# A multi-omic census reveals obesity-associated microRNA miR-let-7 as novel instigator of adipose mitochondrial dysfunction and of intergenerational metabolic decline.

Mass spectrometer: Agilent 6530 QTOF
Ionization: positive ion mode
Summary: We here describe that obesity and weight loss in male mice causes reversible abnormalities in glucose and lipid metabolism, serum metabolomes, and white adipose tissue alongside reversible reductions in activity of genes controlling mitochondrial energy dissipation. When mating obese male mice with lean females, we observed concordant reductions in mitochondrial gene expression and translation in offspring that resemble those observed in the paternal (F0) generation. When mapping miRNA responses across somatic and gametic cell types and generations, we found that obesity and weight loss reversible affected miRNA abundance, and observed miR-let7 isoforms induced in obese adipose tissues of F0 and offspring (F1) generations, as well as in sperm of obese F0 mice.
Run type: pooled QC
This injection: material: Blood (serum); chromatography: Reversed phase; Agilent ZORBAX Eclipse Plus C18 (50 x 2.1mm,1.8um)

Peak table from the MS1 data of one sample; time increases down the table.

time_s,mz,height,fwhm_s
577,145.112,8.5e2,4
577,140.962,3.2e3,8
577,152.947,9.6e2,3
577,270.919,7.7e2,4
578,181.989,1.7e3,8
578,89.009,1.4e3,4
578,214.918,1.2e3,2
578,168.013,7.9e2,4
578,271.917,4.3e3,7
578,286.897,9.6e2,2
578,230.891,2.8e3,8
579,133.973,1.5e3,5
579,151.950,1.1e3,8
579,417.848,9.7e2,7
579,272.914,8.9e2,4
579,286.893,1.2e3,8
580,100.932,1.3e3,16
580,153.957,9.6e2,7
581,110.018,2.9e3,12
581,139.964,4.2e3,16
581,90.009,3.2e3,15
581,180.990,2.6e3,14
581,88.510,2.1e3,19
581,199.985,1.8e3,2
581,147.980,8.9e2,3
581,123.966,6.9e2,3
581,297.880,7.4e2,3
582,109.946,2.2e3,17
582,142.054,2.8e3,4
582,285.895,1.8e3,8
582,154.970,2.3e3,5
582,328.917,1.9e3,7
582,56.943,1.7e3,16
582,295.886,8.2e2,6
583,272.911,8.7e2,3
583,200.995,1.6e3,9
583,68.995,3.0e3,18
583,89.610,9.0e2,10
584,246.863,4.4e3,8
584,183.988,3.4e3,4
584,288.896,1.5e3,9
584,304.893,1.3e3,5
584,299.910,7.7e2,5
584,87.509,7.7e2,4
584,95.966,1.1e3,4
584,318.792,8.7e2,6
586,279.859,9.0e2,5
586,213.983,7.6e2,3
586,92.900,7.2e2,2
586,133.928,3.7e3,2
586,277.861,2.9e3,4
586,90.904,1.3e3,3
586,308.858,1.2e3,2
586,170.960,1.1e3,4
586,294.864,9.5e2,4
586,118.909,9.4e2,2
587,285.900,8.3e2,3
587,59.061,7.8e2,2
587,183.133,7.3e2,1
587,924.005,8.5e2,3
588,190.976,8.1e2,3
588,186.975,1.8e3,5
588,299.914,1.2e3,4
588,304.895,1.1e3,10
588,178.993,8.5e2,2
588,149.987,3.5e3,14
588,241.886,2.0e3,3
588,282.909,1.5e3,4
588,181.988,1.0e3,8
589,130.158,7.4e2,8
589,286.894,7.2e2,6
589,258.888,1.7e3,6
589,95.964,7.4e2,4
590,328.917,1.1e3,7
590,285.894,9.8e2,8
590,100.157,7.6e2,8
590,183.092,1.4e3,4
590,100.938,9.8e2,4
590,137.966,8.6e2,7
591,127.458,8.8e2,9
591,178.988,7.4e2,4
591,130.006,1.4e3,6
591,200.995,1.1e3,3
591,156.965,9.7e2,5
591,106.085,7.1e2,6
591,190.976,7.0e2,2
592,89.608,8.2e2,5
592,142.053,1.9e3,1
593,328.914,7.8e2,7
594,95.971,7.5e2,3
594,156.968,9.5e2,3
595,223.989,1.4e3,3
595,140.963,1.4e3,4
595,230.888,8.7e2,5
596,127.458,7.4e2,4
596,176.969,7.7e2,4
596,147.979,7.0e2,3
598,88.509,1.3e3,3
598,247.947,1.0e3,2
599,172.964,7.2e2,3
